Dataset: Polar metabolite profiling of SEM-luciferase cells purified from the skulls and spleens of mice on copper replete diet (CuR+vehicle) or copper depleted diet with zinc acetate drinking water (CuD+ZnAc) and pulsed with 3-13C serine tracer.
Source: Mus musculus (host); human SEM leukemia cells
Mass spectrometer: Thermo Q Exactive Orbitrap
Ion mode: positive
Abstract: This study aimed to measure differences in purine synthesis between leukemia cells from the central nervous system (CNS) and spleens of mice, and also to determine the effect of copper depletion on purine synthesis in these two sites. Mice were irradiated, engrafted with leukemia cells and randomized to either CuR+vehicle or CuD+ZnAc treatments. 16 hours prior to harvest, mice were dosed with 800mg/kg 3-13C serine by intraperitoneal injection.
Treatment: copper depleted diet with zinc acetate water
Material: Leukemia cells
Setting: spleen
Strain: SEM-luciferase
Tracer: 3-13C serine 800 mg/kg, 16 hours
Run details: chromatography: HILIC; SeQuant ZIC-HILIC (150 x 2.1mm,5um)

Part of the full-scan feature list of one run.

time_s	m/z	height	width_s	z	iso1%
105	691.281	2.6e5	9	-	-
106	772.552	8.4e5	24	1	47
106	617.147	6.4e5	14	-	-
106	878.542	6.4e5	14	1	46
106	512.382	5.2e5	30	-	-
106	700.538	5.1e5	14	-	-
106	818.573	4.9e5	29	-	-
106	818.607	4.8e5	11	-	-
106	87.511	4.7e5	18	-	-
106	816.591	3.7e5	7	-	-
106	90.176	3.7e5	14	-	-
106	87.174	3.6e5	13	-	-
106	798.564	3.6e5	6	-	-
106	89.953	3.1e5	9	-	-
106	828.520	3.1e5	11	-	-
106	546.344	3.1e5	7	-	-
106	647.148	3.0e5	8	-	-
106	460.267	3.0e5	5	-	-
106	504.290	2.8e5	7	-	-
106	548.311	2.8e5	6	-	-
106	541.083	2.7e5	9	-	-
106	533.317	2.6e5	12	-	-
106	676.269	2.5e5	8	-	-
107	90.066	9.8e5	21	-	-
107	84.283	8.9e5	20	-	-
107	766.540	8.6e5	31	-	-
107	87.398	6.7e5	21	-	-
107	820.589	6.6e5	18	-	-
107	674.254	5.3e5	10	-	-
107	87.061	5.2e5	21	-	-
107	90.177	5.1e5	18	-	-
107	84.396	5.0e5	21	-	-
107	89.618	4.3e5	17	-	-
107	84.395	4.1e5	13	-	-
107	824.621	4.1e5	14	-	-
107	89.616	3.5e5	13	-	-
107	742.541	3.5e5	9	-	-
107	87.509	3.3e5	15	-	-
107	85.397	2.0e5	7	-	-
108	811.637	9.5e5	28	-	-
108	796.552	9.4e5	22	-	-
108	804.520	9.4e5	61	1	52
108	774.568	7.9e5	21	1	58
108	87.175	7.7e5	20	-	-
108	84.620	7.1e5	20	-	-
108	90.064	6.8e5	21	-	-
108	380.318	6.8e5	26	-	-
108	538.485	6.7e5	21	1	51
108	892.949	6.7e5	16	-	-
108	87.063	6.6e5	20	-	-
108	728.525	6.4e5	33	-	-
108	89.842	6.3e5	20	-	-
108	701.524	6.3e5	16	-	-
108	84.619	5.4e5	21	-	-
108	692.526	5.4e5	8	-	-
108	862.598	5.4e5	33	1	61
108	730.505	5.3e5	20	-	-
108	585.192	4.9e5	21	-	-
108	78.174	4.5e5	13	-	-
108	731.573	4.5e5	18	-	-
108	81.618	4.4e5	14	-	-
108	700.494	4.3e5	18	-	-
108	89.840	4.3e5	11	-	-
108	778.542	4.3e5	23	-	-
108	675.643	4.3e5	23	-	-
108	255.117	4.2e5	6	-	-
108	87.287	4.2e5	13	-	-
108	822.604	4.2e5	15	-	-
108	466.146	4.1e5	5	-	-
108	209.115	3.7e5	6	-	-
108	842.606	3.7e5	10	-	-
108	78.173	3.6e5	11	-	-
108	754.505	3.6e5	15	-	-
108	882.572	3.6e5	20	-	-
108	749.590	3.5e5	18	-	-
108	442.257	3.5e5	7	-	-
108	81.617	3.4e5	13	-	-
108	868.623	3.3e5	13	-	-
108	644.460	3.2e5	9	-	-
108	864.617	3.1e5	10	-	-
108	85.398	3.0e5	6	-	-
108	87.285	2.6e5	8	-	-
108	634.506	2.6e5	10	-	-
109	340.232	9.3e5	13	-	-
109	369.219	7.7e5	15	-	-
109	484.355	7.6e5	16	-	-
109	413.371	7.0e5	26	-	-
109	468.360	6.3e5	30	-	-
109	299.150	6.1e5	17	-	-
109	312.314	5.8e5	18	-	-
109	332.317	5.1e5	71	-	-
109	425.387	4.7e5	20	-	-
109	778.447	4.4e5	11	-	-
109	572.403	4.0e5	13	-	-
109	461.333	3.9e5	14	-	-
109	616.429	3.7e5	7	-	-
109	621.405	3.6e5	16	-	-
109	335.280	2.9e5	8	-	-
111	184.072	8.4e5	29	-	-
111	690.393	7.3e5	17	1	44
111	463.338	6.9e5	14	-	-
111	370.313	6.4e5	26	-	-
111	505.381	6.3e5	18	-	-
111	472.311	6.2e5	30	-	-
111	528.377	6.0e5	16	-	-
111	556.408	5.8e5	28	-	-
111	424.341	5.0e5	22	-	-
111	413.351	4.3e5	22	-	-
111	767.542	4.0e5	24	-	-
111	777.530	3.7e5	14	-	-
111	600.434	3.7e5	15	-	-
112	380.172	7.1e5	9	-	-
112	384.291	4.9e5	28	-	-
112	293.165	3.2e5	11	-	-
112	529.399	2.9e5	8	-	-
113	558.314	9.4e5	14	-	-
113	602.340	8.9e5	13	1	39
113	440.333	8.3e5	21	-	-
113	352.144	5.4e5	13	-	-
113	426.347	5.3e5	30	-	-
113	502.011	5.3e5	24	-	-
113	470.267	5.1e5	14	-	-
113	718.504	5.1e5	23	-	-
113	330.250	5.0e5	33	-	-
113	368.245	4.7e5	15	-	-
113	343.172	4.6e5	16	-	-
113	437.348	4.5e5	17	-	-
113	326.994	4.3e5	20	-	-
113	702.506	4.2e5	20	-	-
113	328.991	3.9e5	17	-	-
113	478.935	3.5e5	13	-	-
113	442.211	3.4e5	9	-	-
113	562.117	3.4e5	11	-	-
114	396.310	8.8e5	20	-	-
114	514.289	8.2e5	14	-	-
114	368.297	7.4e5	29	-	-
114	780.558	7.2e5	52	-	-
114	336.297	6.9e5	24	-	-
114	776.526	6.6e5	23	-	-
114	352.289	6.5e5	20	-	-
114	722.563	5.9e5	20	-	-
114	453.342	5.6e5	22	-	-
114	812.641	5.6e5	17	-	-
114	797.556	5.5e5	21	-	-
114	760.431	5.4e5	9	-	-
114	815.603	5.3e5	29	-	-
114	439.164	4.9e5	11	-	-
114	815.663	4.8e5	33	-	-
114	300.205	4.4e5	23	-	-
114	738.916	4.4e5	16	-	-
114	335.265	4.2e5	20	-	-
114	354.232	3.7e5	6	-	-
114	277.191	3.5e5	8	-	-
114	484.919	3.2e5	11	-	-
114	678.443	2.8e5	9	-	-
115	651.365	5.3e5	20	-	-
115	824.454	5.3e5	18	-	-
115	426.247	4.1e5	6	-	-
115	482.294	4.0e5	15	-	-
115	423.300	3.5e5	13	-	-
116	443.247	8.1e5	18	2	40
116	428.359	7.8e5	64	-	-
116	465.256	6.4e5	10	-	-
116	397.157	6.0e5	16	-	-
116	386.213	5.9e5	14	-	-
116	511.294	5.7e5	8	-	-
116	423.754	5.1e5	16	-	-
116	384.277	4.9e5	21	-	-
116	781.430	4.3e5	11	1	80
118	366.281	8.3e5	25	-	-
118	738.414	7.4e5	16	-	-
118	308.268	7.2e5	18	-	-
118	335.208	6.2e5	18	-	-
118	348.706	6.2e5	16	-	-
118	427.364	5.3e5	20	-	-
118	508.934	4.9e5	26	-	-
118	322.245	4.8e5	20	-	-
118	355.323	4.3e5	23	-	-
118	489.284	4.1e5	10	-	-
118	317.266	4.1e5	10	-	-
118	269.203	3.2e5	16	-	-
118	322.281	3.1e5	16	-	-
118	370.261	2.8e5	11	-	-
119	814.655	1.0e6	28	-	-
119	716.402	1.0e6	18	2	71
119	562.811	9.2e5	20	2	41
119	522.322	8.1e5	16	-	-
119	350.289	7.8e5	29	-	-
119	784.458	7.0e5	17	-	-
119	291.243	6.7e5	24	-	-
119	254.205	5.9e5	20	-	-
119	400.284	5.3e5	34	-	-
119	382.276	4.9e5	18	-	-
119	304.288	4.9e5	39	-	-
119	399.336	4.1e5	18	-	-
119	350.310	4.0e5	72	-	-
119	286.191	3.9e5	31	-	-
119	386.307	3.9e5	31	-	-
120	694.890	9.9e5	17	-	-
120	780.427	9.3e5	17	-	-
